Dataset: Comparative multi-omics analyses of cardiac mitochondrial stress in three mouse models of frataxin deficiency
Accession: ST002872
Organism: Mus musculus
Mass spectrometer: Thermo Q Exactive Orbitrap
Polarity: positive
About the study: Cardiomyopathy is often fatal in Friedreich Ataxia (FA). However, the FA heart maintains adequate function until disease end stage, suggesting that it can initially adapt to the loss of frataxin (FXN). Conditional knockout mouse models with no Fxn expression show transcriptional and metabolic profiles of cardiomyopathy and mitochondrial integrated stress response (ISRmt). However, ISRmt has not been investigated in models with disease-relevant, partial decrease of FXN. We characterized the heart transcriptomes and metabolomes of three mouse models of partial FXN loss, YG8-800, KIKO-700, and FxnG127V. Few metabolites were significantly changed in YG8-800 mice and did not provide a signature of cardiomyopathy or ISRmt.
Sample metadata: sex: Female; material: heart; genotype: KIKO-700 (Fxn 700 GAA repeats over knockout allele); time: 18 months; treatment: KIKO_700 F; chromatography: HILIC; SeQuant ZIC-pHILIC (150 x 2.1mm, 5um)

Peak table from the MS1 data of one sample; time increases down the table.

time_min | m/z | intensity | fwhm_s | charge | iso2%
6.05 | 85.028 | 8.1e4 | 14 | - | -
6.05 | 87.044 | 8.0e4 | 14 | - | -
6.05 | 113.035 | 4.8e4 | 19 | - | -
6.05 | 83.058 | 4.6e4 | 36 | - | -
6.05 | 200.997 | 4.3e4 | 71 | - | -
6.05 | 226.083 | 3.7e4 | 11 | - | -
6.07 | 132.077 | 2.7e5 | 5 | - | -
6.07 | 126.022 | 2.6e5 | 13 | - | -
6.07 | 138.055 | 1.9e5 | 19 | - | -
6.07 | 162.113 | 1.6e5 | 11 | - | -
6.07 | 348.070 | 1.5e5 | 10 | - | -
6.07 | 343.045 | 6.9e4 | 17 | - | -
6.07 | 406.053 | 5.0e4 | 14 | - | -
6.07 | 152.057 | 4.9e4 | 8 | - | -
6.07 | 243.161 | 4.6e4 | 15 | - | -
6.07 | 275.075 | 3.8e4 | 5 | - | -
6.07 | 167.055 | 3.7e4 | 37 | - | -
6.07 | 425.048 | 3.3e4 | 9 | - | -
6.07 | 196.108 | 3.2e4 | 17 | - | -
6.07 | 609.095 | 2.9e4 | 9 | - | -
6.07 | 70.064 | 2.9e4 | 8 | - | -
6.09 | 140.002 | 2.9e5 | 45 | - | -
6.09 | 384.072 | 2.0e5 | 18 | 1 | -
6.09 | 368.094 | 1.2e5 | 18 | 1 | -
6.09 | 188.035 | 7.3e4 | 10 | - | -
6.09 | 174.076 | 6.8e4 | 32 | - | -
6.09 | 199.108 | 6.4e4 | 15 | - | -
6.09 | 184.073 | 6.1e4 | 6 | - | -
6.09 | 181.015 | 5.1e4 | 42 | - | -
6.09 | 587.115 | 4.8e4 | 11 | - | -
6.09 | 139.087 | 4.6e4 | 47 | - | -
6.09 | 568.120 | 3.8e4 | 14 | - | -
6.09 | 119.061 | 3.3e4 | 41 | - | -
6.09 | 196.004 | 3.3e4 | 16 | - | -
6.09 | 571.137 | 3.2e4 | 10 | - | -
6.09 | 146.981 | 3.2e4 | 35 | - | -
6.09 | 124.052 | 3.1e4 | 26 | - | -
6.09 | 248.064 | 3.0e4 | 8 | - | -
6.11 | 327.067 | 1.5e5 | 17 | 1 | -
6.11 | 263.136 | 9.8e4 | 16 | - | -
6.11 | 122.547 | 7.2e4 | 6 | - | -
6.11 | 180.099 | 7.1e4 | 13 | - | -
6.11 | 170.097 | 6.9e4 | 28 | - | -
6.11 | 102.034 | 6.9e4 | 6 | - | -
6.11 | 387.046 | 6.7e4 | 19 | - | -
6.11 | 386.265 | 4.6e4 | 11 | - | -
6.11 | 612.070 | 4.3e4 | 13 | - | -
6.11 | 197.027 | 4.0e4 | 14 | - | -
6.11 | 114.070 | 3.1e4 | 35 | - | -
6.11 | 593.118 | 3.1e4 | 10 | - | -
6.11 | 134.071 | 3.0e4 | 11 | - | -
6.13 | 72.081 | 6.9e4 | 6 | - | -
6.13 | 215.139 | 5.5e4 | 11 | - | -
6.13 | 446.286 | 5.3e4 | 9 | - | -
6.13 | 771.163 | 4.3e4 | 6 | - | -
6.13 | 267.058 | 4.2e4 | 10 | - | -
6.13 | 327.015 | 3.4e4 | 13 | - | -
6.13 | 373.322 | 3.1e4 | 32 | - | -
6.13 | 153.139 | 3.1e4 | 77 | - | -
6.15 | 147.077 | 7.8e4 | 11 | - | -
6.15 | 230.169 | 6.3e4 | 10 | - | -
6.15 | 150.092 | 5.9e4 | 36 | - | -
6.15 | 242.152 | 5.6e4 | 18 | - | -
6.15 | 229.187 | 5.1e4 | 8 | - | -
6.15 | 168.066 | 4.3e4 | 41 | - | -
6.15 | 360.027 | 3.5e4 | 8 | - | -
6.15 | 123.040 | 3.0e4 | 49 | - | -
6.15 | 213.004 | 2.8e4 | 9 | - | -
6.17 | 469.303 | 1.1e5 | 10 | - | -
6.17 | 229.133 | 1.0e5 | 15 | - | -
6.17 | 199.002 | 1.0e5 | 85 | - | -
6.17 | 117.102 | 9.5e4 | 19 | - | -
6.17 | 374.265 | 7.1e4 | 13 | - | -
6.17 | 192.087 | 5.6e4 | 18 | - | -
6.17 | 368.149 | 5.5e4 | 16 | - | -
6.17 | 83.063 | 5.0e4 | 25 | - | -
6.17 | 220.133 | 4.7e4 | 10 | - | -
6.17 | 248.164 | 4.6e4 | 57 | - | -
6.19 | 175.045 | 2.3e5 | 15 | 1 | 15
6.19 | 684.203 | 5.5e4 | 56 | - | -
6.19 | 84.081 | 5.5e4 | 44 | - | -
6.19 | 193.002 | 5.3e4 | 68 | - | -
6.19 | 140.034 | 4.4e4 | 93 | - | -
6.19 | 154.061 | 3.6e4 | 8 | - | -
6.22 | 232.049 | 2.6e5 | 14 | 1 | -
6.22 | 142.086 | 1.4e5 | 22 | - | -
6.22 | 72.080 | 1.1e5 | 11 | - | -
6.22 | 70.065 | 1.1e5 | 9 | - | -
6.22 | 89.071 | 4.6e4 | 6 | - | -
6.22 | 161.092 | 4.3e4 | 16 | - | -
6.22 | 479.284 | 3.8e4 | 8 | - | -
6.22 | 103.131 | 3.5e4 | 18 | - | -
6.22 | 81.046 | 3.2e4 | 8 | - | -
6.22 | 125.083 | 3.0e4 | 13 | - | -
6.22 | 238.988 | 2.8e4 | 6 | - | -
6.22 | 124.051 | 2.7e4 | 23 | - | -
6.24 | 318.191 | 2.4e5 | 14 | 1 | -
6.24 | 216.072 | 2.1e5 | 13 | - | -
6.24 | 225.030 | 1.7e5 | 39 | - | -
6.24 | 191.023 | 1.2e5 | 15 | - | -
6.24 | 137.039 | 9.1e4 | 10 | - | -
6.24 | 121.040 | 6.7e4 | 14 | - | -
6.24 | 134.060 | 5.1e4 | 18 | - | -
6.24 | 281.030 | 4.9e4 | 16 | - | -
6.24 | 235.023 | 3.7e4 | 11 | - | -
6.24 | 259.190 | 3.7e4 | 14 | - | -
6.24 | 470.306 | 3.4e4 | 9 | - | -
6.24 | 170.081 | 3.4e4 | 14 | - | -
6.24 | 202.108 | 3.1e4 | 22 | - | -
6.24 | 201.124 | 2.8e4 | 10 | - | -
6.26 | 138.043 | 3.3e5 | 5 | - | -
6.26 | 139.050 | 2.3e5 | 24 | - | -
6.26 | 434.196 | 4.8e4 | 18 | - | -
6.26 | 292.163 | 3.6e4 | 6 | - | -
6.26 | 107.070 | 3.4e4 | 6 | - | -
6.28 | 229.139 | 3.0e5 | 14 | - | -
6.28 | 137.040 | 1.9e5 | 6 | - | -
6.28 | 229.173 | 1.5e5 | 16 | - | -
6.28 | 267.111 | 1.3e5 | 18 | - | -
6.28 | 182.104 | 1.3e5 | 19 | - | -
6.28 | 122.547 | 1.2e5 | 6 | - | -
6.28 | 149.023 | 4.7e4 | 21 | - | -
6.28 | 162.128 | 4.3e4 | 17 | - | -
6.28 | 240.109 | 3.6e4 | 18 | - | -
6.28 | 139.053 | 3.6e4 | 14 | - | -
6.28 | 310.114 | 3.5e4 | 11 | - | -
6.28 | 187.108 | 3.3e4 | 46 | - | -
6.28 | 140.071 | 3.3e4 | 19 | - | -
6.28 | 150.078 | 3.1e4 | 49 | - | -
6.28 | 127.061 | 3.0e4 | 23 | - | -
6.30 | 311.084 | 4.3e4 | 8 | - | -
6.30 | 145.134 | 3.0e4 | 6 | - | -
6.32 | 178.072 | 3.6e5 | 17 | 1 | -
6.32 | 229.180 | 5.0e4 | 8 | - | -
6.32 | 201.052 | 4.4e4 | 15 | - | -
6.32 | 156.138 | 3.6e4 | 46 | - | -
6.32 | 128.046 | 3.6e4 | 11 | - | -
6.32 | 393.298 | 2.9e4 | 17 | - | -
6.34 | 260.063 | 1.4e5 | 15 | - | -
6.34 | 209.102 | 6.6e4 | 12 | - | -
6.34 | 271.002 | 6.2e4 | 15 | - | -
6.34 | 202.992 | 4.6e4 | 15 | - | -
6.34 | 143.118 | 4.1e4 | 44 | - | -
6.34 | 196.984 | 3.2e4 | 12 | - | -
6.34 | 216.986 | 2.9e4 | 10 | - | -
6.34 | 230.174 | 2.7e4 | 8 | - | -
6.36 | 222.037 | 5.6e4 | 14 | - | -
6.36 | 119.035 | 4.8e4 | 18 | - | -
6.36 | 347.008 | 4.4e4 | 10 | - | -
6.36 | 159.034 | 3.7e4 | 6 | - | -
6.36 | 380.044 | 2.9e4 | 6 | - | -
6.39 | 196.064 | 1.2e5 | 15 | - | -
6.39 | 154.072 | 1.0e5 | 18 | - | -
6.39 | 374.027 | 9.3e4 | 12 | - | -
6.39 | 231.084 | 8.9e4 | 10 | - | -
6.39 | 160.062 | 5.3e4 | 15 | - | -
6.39 | 244.006 | 5.3e4 | 15 | - | -
6.39 | 127.123 | 4.4e4 | 26 | - | -
6.39 | 159.035 | 4.2e4 | 9 | - | -
6.39 | 317.048 | 4.2e4 | 10 | - | -
6.39 | 358.049 | 3.4e4 | 6 | - | -
6.39 | 218.045 | 3.3e4 | 22 | - | -
6.39 | 296.063 | 3.2e4 | 8 | - | -
6.41 | 181.010 | 3.2e5 | 17 | - | -
6.41 | 273.084 | 3.0e5 | 13 | 1 | -
6.41 | 195.099 | 2.2e5 | 15 | - | -
6.41 | 279.069 | 2.1e5 | 14 | 1 | 18
6.41 | 371.053 | 1.5e5 | 12 | - | -
6.41 | 166.123 | 9.6e4 | 28 | - | -
6.41 | 186.054 | 7.3e4 | 25 | - | -
6.41 | 298.022 | 6.9e4 | 18 | - | -
6.41 | 224.039 | 5.8e4 | 8 | - | -
6.41 | 184.068 | 4.6e4 | 19 | - | -
6.41 | 393.034 | 4.5e4 | 9 | - | -
6.41 | 176.128 | 4.2e4 | 18 | - | -
6.41 | 292.972 | 3.4e4 | 15 | - | -
6.41 | 312.028 | 2.8e4 | 12 | - | -
6.41 | 130.061 | 2.8e4 | 35 | - | -
6.41 | 396.009 | 2.8e4 | 8 | - | -
6.41 | 320.042 | 2.7e4 | 12 | - | -
6.43 | 137.041 | 2.0e5 | 15 | - | -
6.43 | 295.047 | 1.8e5 | 14 | - | -
6.43 | 160.025 | 1.0e5 | 17 | - | -
6.43 | 279.015 | 9.9e4 | 15 | - | -
6.43 | 137.053 | 9.8e4 | 15 | - | -
6.43 | 355.075 | 9.5e4 | 12 | - | -
6.43 | 235.014 | 9.2e4 | 15 | - | -
6.43 | 99.055 | 7.9e4 | 87 | - | -
6.43 | 311.040 | 6.1e4 | 13 | - | -
6.43 | 317.017 | 6.1e4 | 18 | - | -
6.43 | 228.058 | 5.6e4 | 21 | - | -
6.43 | 172.170 | 5.1e4 | 81 | - | -
6.43 | 282.043 | 4.5e4 | 14 | - | -
6.43 | 255.024 | 4.4e4 | 12 | - | -
6.43 | 153.102 | 4.1e4 | 21 | - | -
6.43 | 246.087 | 3.9e4 | 17 | - | -
6.43 | 191.082 | 3.8e4 | 27 | - | -
6.43 | 189.062 | 3.6e4 | 14 | - | -
6.43 | 182.191 | 3.2e4 | 19 | - | -
6.43 | 114.128 | 3.0e4 | 18 | - | -
6.43 | 301.039 | 2.8e4 | 15 | - | -
6.43 | 262.060 | 2.7e4 | 12 | - | -
6.45 | 126.022 | 2.6e5 | 5 | - | -
6.45 | 204.123 | 2.4e5 | 5 | - | -
6.45 | 348.071 | 1.8e5 | 5 | - | -
6.45 | 162.113 | 1.5e5 | 5 | - | -
6.45 | 192.105 | 9.8e4 | 14 | - | -
6.45 | 132.077 | 7.4e4 | 13 | - | -
6.45 | 204.063 | 5.7e4 | 18 | - | -
6.45 | 137.059 | 4.6e4 | 13 | - | -
6.45 | 205.040 | 4.5e4 | 16 | - | -
6.45 | 147.113 | 4.1e4 | 19 | - | -
6.45 | 160.133 | 3.9e4 | 23 | - | -
6.45 | 138.091 | 2.9e4 | 30 | - | -
6.45 | 146.060 | 2.8e4 | 39 | - | -
6.47 | 201.038 | 5.1e4 | 21 | - | -
6.49 | 165.062 | 4.3e4 | 22 | - | -
6.49 | 319.991 | 3.2e4 | 13 | - | -
6.51 | 178.086 | 3.1e5 | 14 | - | -
6.51 | 219.040 | 1.9e5 | 19 | - | -
6.51 | 139.098 | 7.6e4 | 14 | - | -
6.51 | 159.008 | 7.4e4 | 18 | - | -
6.51 | 242.064 | 4.5e4 | 21 | - | -
6.51 | 121.072 | 3.5e4 | 12 | - | -
6.54 | 182.081 | 2.7e5 | 17 | 1 | -
6.54 | 102.066 | 2.0e5 | 19 | - | -
6.54 | 205.060 | 8.5e4 | 21 | - | -
6.54 | 227.081 | 5.3e4 | 22 | - | -
6.54 | 164.107 | 3.6e4 | 30 | - | -
6.54 | 144.094 | 3.5e4 | 10 | - | -
6.54 | 114.070 | 3.4e4 | 25 | - | -
6.54 | 260.055 | 3.1e4 | 21 | - | -
6.54 | 123.092 | 2.8e4 | 26 | - | -
6.56 | 210.149 | 1.1e5 | 34 | - | -
6.56 | 236.022 | 1.1e5 | 17 | - | -
6.56 | 181.039 | 8.9e4 | 18 | - | -
6.56 | 101.107 | 3.7e4 | 34 | - | -
6.56 | 157.109 | 3.5e4 | 23 | - | -
6.58 | 244.089 | 2.3e5 | 18 | 1 | -
6.58 | 244.035 | 1.5e5 | 19 | - | -
6.58 | 260.067 | 1.3e5 | 13 | - | -
6.58 | 265.139 | 1.1e5 | 18 | - | -
6.58 | 203.009 | 6.2e4 | 17 | - | -
6.58 | 247.064 | 6.2e4 | 19 | - | -
6.58 | 239.051 | 5.2e4 | 21 | - | -
6.58 | 179.090 | 4.3e4 | 10 | - | -
6.58 | 143.030 | 3.4e4 | 16 | - | -
6.58 | 140.071 | 3.1e4 | 7 | - | -
6.58 | 207.124 | 3.0e4 | 28 | - | -
6.58 | 263.095 | 2.9e4 | 13 | - | -
6.58 | 206.037 | 2.8e4 | 16 | - | -
6.60 | 228.098 | 1.0e5 | 17 | - | -
6.60 | 144.096 | 9.1e4 | 7 | - | -
6.60 | 250.080 | 7.4e4 | 18 | - | -
6.60 | 217.017 | 6.9e4 | 23 | - | -
6.60 | 220.045 | 6.7e4 | 22 | - | -
6.60 | 183.073 | 5.3e4 | 19 | - | -
6.60 | 226.084 | 5.0e4 | 23 | - | -
6.60 | 252.108 | 4.9e4 | 25 | - | -
6.60 | 258.025 | 4.8e4 | 16 | - | -
6.60 | 238.020 | 4.4e4 | 19 | - | -
6.60 | 145.099 | 4.3e4 | 7 | - | -
6.60 | 222.043 | 3.0e4 | 26 | - | -
6.60 | 222.149 | 3.0e4 | 28 | - | -
6.60 | 263.041 | 2.7e4 | 9 | - | -
6.62 | 112.051 | 3.3e5 | 20 | - | -
6.62 | 200.128 | 8.5e4 | 30 | - | -
6.62 | 225.034 | 7.9e4 | 17 | - | -
6.62 | 146.106 | 5.3e4 | 14 | - | -
6.62 | 144.110 | 3.3e4 | 12 | - | -
6.62 | 300.036 | 3.1e4 | 17 | - | -
6.62 | 266.006 | 2.9e4 | 12 | - | -
6.62 | 224.980 | 2.9e4 | 14 | - | -
6.64 | 148.061 | 8.2e4 | 13 | - | -
6.64 | 241.011 | 5.6e4 | 23 | - | -
6.64 | 297.991 | 2.9e4 | 25 | - | -
6.64 | 287.121 | 2.9e4 | 17 | - | -
6.67 | 120.102 | 1.0e5 | 17 | - | -
6.67 | 80.948 | 3.1e4 | 23 | - | -
6.69 | 203.159 | 1.2e5 | 17 | - | -
6.69 | 247.004 | 1.1e5 | 21 | - | -
6.69 | 137.059 | 4.3e4 | 31 | - | -
6.69 | 135.055 | 4.1e4 | 34 | - | -
6.69 | 208.133 | 3.9e4 | 28 | - | -
6.71 | 169.061 | 3.9e4 | 19 | - | -
6.71 | 140.070 | 3.3e4 | 8 | - | -
6.71 | 293.055 | 2.7e4 | 13 | - | -
6.73 | 141.066 | 1.2e5 | 18 | - | -
6.73 | 145.099 | 4.2e4 | 10 | - | -
6.75 | 194.103 | 2.6e5 | 14 | - | -
6.75 | 180.102 | 5.9e4 | 14 | - | -
6.75 | 117.066 | 5.2e4 | 77 | - | -
6.75 | 268.999 | 5.0e4 | 6 | - | -
6.75 | 328.223 | 4.6e4 | 9 | - | -
6.75 | 103.087 | 4.5e4 | 94 | - | -
6.75 | 245.060 | 3.8e4 | 10 | - | -
6.75 | 196.004 | 3.7e4 | 15 | - | -
6.75 | 150.078 | 3.4e4 | 45 | - | -
6.75 | 176.107 | 3.3e4 | 20 | - | -
6.75 | 223.008 | 3.1e4 | 25 | - | -
6.75 | 244.111 | 3.0e4 | 10 | - | -
6.75 | 220.971 | 2.9e4 | 12 | - | -
6.75 | 243.160 | 2.7e4 | 12 | - | -
6.77 | 178.123 | 3.5e5 | 42 | - | -
6.77 | 304.223 | 2.6e5 | 15 | 1 | -
6.77 | 164.092 | 1.3e5 | 13 | - | -
6.77 | 256.097 | 6.0e4 | 10 | - | -
6.77 | 255.091 | 5.2e4 | 8 | - | -
6.77 | 227.070 | 4.3e4 | 14 | - | -
6.77 | 373.322 | 3.5e4 | 34 | - | -
6.77 | 832.240 | 3.1e4 | 83 | - | -
6.77 | 165.102 | 2.8e4 | 36 | - | -
6.80 | 210.050 | 2.2e5 | 14 | - | -
6.80 | 289.103 | 2.1e5 | 13 | 1 | 13
6.80 | 311.085 | 1.2e5 | 15 | - | -
6.80 | 98.058 | 1.2e5 | 14 | - | -
6.80 | 286.036 | 1.1e5 | 14 | - | -
6.80 | 327.063 | 1.0e5 | 13 | - | -
6.80 | 286.086 | 9.5e4 | 12 | - | -
6.80 | 193.155 | 8.4e4 | 10 | - | -
6.80 | 148.982 | 7.2e4 | 15 | - | -
6.80 | 103.054 | 6.9e4 | 12 | - | -
6.80 | 134.129 | 6.6e4 | 12 | - | -
6.80 | 368.040 | 5.9e4 | 12 | - | -
6.80 | 152.141 | 5.8e4 | 8 | - | -
6.80 | 179.995 | 5.7e4 | 22 | - | -
6.80 | 209.052 | 5.5e4 | 15 | - | -
6.80 | 192.102 | 5.4e4 | 14 | - | -
6.80 | 131.049 | 5.0e4 | 12 | - | -
6.80 | 410.139 | 4.5e4 | 6 | - | -
6.80 | 161.071 | 4.1e4 | 35 | - | -
6.80 | 203.223 | 4.0e4 | 35 | - | -
6.80 | 168.052 | 3.4e4 | 26 | - | -
6.80 | 320.207 | 3.4e4 | 6 | - | -
6.80 | 181.020 | 3.2e4 | 27 | - | -
6.80 | 209.079 | 3.1e4 | 10 | - | -
6.80 | 167.084 | 3.0e4 | 8 | - | -
6.80 | 154.086 | 3.0e4 | 31 | - | -
6.82 | 207.113 | 1.9e5 | 14 | 1 | -
6.82 | 264.054 | 1.6e5 | 14 | - | -
6.82 | 185.092 | 1.2e5 | 13 | - | -
6.82 | 305.081 | 9.0e4 | 13 | - | -
6.82 | 352.062 | 6.1e4 | 14 | - | -
6.82 | 270.059 | 5.7e4 | 13 | - | -
6.82 | 391.095 | 5.6e4 | 10 | - | -
6.82 | 369.112 | 5.0e4 | 8 | - | -
6.82 | 179.054 | 4.2e4 | 34 | - | -
6.82 | 237.087 | 4.0e4 | 5 | - | -
6.82 | 428.048 | 4.0e4 | 14 | - | -
6.82 | 158.013 | 3.4e4 | 35 | - | -
6.82 | 197.008 | 3.3e4 | 18 | - | -
6.82 | 473.097 | 2.9e4 | 8 | - | -
6.82 | 371.053 | 2.9e4 | 6 | - | -
6.84 | 118.065 | 1.9e5 | 14 | - | -
6.84 | 144.081 | 1.8e5 | 13 | - | -
6.84 | 149.060 | 8.4e4 | 23 | - | -
6.84 | 240.066 | 4.8e4 | 21 | - | -
6.84 | 304.008 | 4.2e4 | 23 | - | -
6.84 | 171.077 | 4.0e4 | 41 | - | -
6.84 | 227.139 | 3.8e4 | 8 | - | -
6.84 | 177.066 | 3.5e4 | 45 | - | -
6.84 | 250.017 | 3.2e4 | 8 | - | -
6.84 | 196.035 | 2.7e4 | 25 | - | -
6.86 | 225.030 | 1.8e5 | 29 | - | -
6.86 | 122.096 | 1.7e5 | 30 | - | -
6.86 | 162.113 | 9.1e4 | 24 | - | -
6.86 | 216.143 | 8.1e4 | 15 | - | -
6.86 | 190.086 | 7.2e4 | 15 | - | -
6.86 | 127.050 | 6.3e4 | 81 | - | -
6.86 | 330.037 | 5.7e4 | 15 | - | -
6.86 | 265.995 | 5.6e4 | 13 | - | -
6.86 | 179.126 | 4.3e4 | 19 | - | -
6.86 | 180.066 | 4.0e4 | 32 | - | -
6.86 | 198.011 | 3.3e4 | 17 | - | -
6.86 | 142.050 | 3.3e4 | 46 | - | -
6.86 | 148.076 | 3.2e4 | 6 | - | -
6.88 | 281.030 | 6.5e4 | 17 | - | -
6.88 | 364.017 | 6.0e4 | 8 | - | -
6.88 | 204.995 | 4.7e4 | 19 | - | -
6.88 | 263.032 | 4.3e4 | 17 | - | -
6.88 | 157.097 | 3.8e4 | 11 | - | -
6.90 | 262.982 | 1.7e5 | 27 | - | -
6.90 | 128.954 | 1.4e5 | 36 | - | -
6.90 | 84.081 | 8.5e4 | 6 | - | -
6.90 | 164.070 | 7.9e4 | 21 | - | -
6.90 | 239.019 | 6.8e4 | 20 | - | -
6.90 | 152.057 | 5.4e4 | 4 | - | -
6.90 | 290.207 | 3.2e4 | 5 | - | -
6.92 | 204.185 | 1.4e5 | 10 | - | -
6.92 | 100.112 | 1.0e5 | 21 | - | -
6.92 | 180.979 | 6.9e4 | 22 | - | -
6.97 | 167.031 | 3.3e5 | 14 | - | -
6.97 | 102.128 | 3.2e5 | 64 | - | -
6.97 | 205.116 | 2.2e5 | 6 | - | -
6.97 | 318.078 | 9.5e4 | 11 | - | -
6.97 | 632.336 | 7.7e4 | 9 | - | -
6.97 | 394.063 | 4.3e4 | 10 | - | -
6.99 | 255.119 | 3.6e5 | 14 | - | -
6.99 | 293.079 | 2.4e5 | 11 | - | -
6.99 | 271.097 | 2.3e5 | 13 | - | -
